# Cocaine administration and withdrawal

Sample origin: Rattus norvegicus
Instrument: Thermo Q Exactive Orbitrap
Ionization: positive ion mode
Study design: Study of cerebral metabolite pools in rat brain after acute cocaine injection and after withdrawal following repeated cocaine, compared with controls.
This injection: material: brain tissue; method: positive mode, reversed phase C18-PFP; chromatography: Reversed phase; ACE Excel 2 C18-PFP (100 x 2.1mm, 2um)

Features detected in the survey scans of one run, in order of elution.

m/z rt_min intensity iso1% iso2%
591.8 3.05 1.9e5 - -
589.2 3.06 2.9e5 - -
981.4 3.06 1.3e5 29 -
476.3 3.06 3.8e5 - -
742.0 3.06 1.3e5 - -
813.3 3.07 5.7e5 - -
761.6 3.08 1.5e6 - -
609.4 3.08 6.8e5 - -
761.0 3.08 7.2e5 - -
650.9 3.08 2.1e5 47 22
586.3 3.08 2.0e5 - -
732.7 3.09 6.0e5 - -
160.2 3.09 2.6e5 21 -
976.2 3.09 2.1e5 19 -
376.1 3.09 2.1e5 30 -
814.7 3.09 1.4e5 - -
139.2 3.10 5.1e5 12 -
827.6 3.10 1.4e5 60 30
976.9 3.10 1.4e5 - -
267.1 3.10 8.2e5 14 6
283.8 3.10 1.4e5 16 -
824.5 3.10 1.4e5 - -
786.0 3.10 1.3e5 - -
234.1 3.11 3.3e6 10 2
217.2 3.11 2.0e6 12 2
449.7 3.11 2.9e5 16 -
649.2 3.11 2.4e5 - -
824.0 3.11 2.3e5 - -
811.7 3.11 2.1e5 - -
239.2 3.11 2.0e5 16 -
454.9 3.11 1.2e5 25 -
606.5 3.12 6.9e5 - -
811.0 3.12 4.2e5 - -
662.5 3.12 2.4e5 31 14
795.7 3.12 1.2e5 - -
757.9 3.12 1.4e6 - -
752.0 3.12 1.8e5 - -
716.2 3.14 1.9e5 18 -
720.0 3.15 2.0e5 - -
959.7 3.16 1.3e5 - -
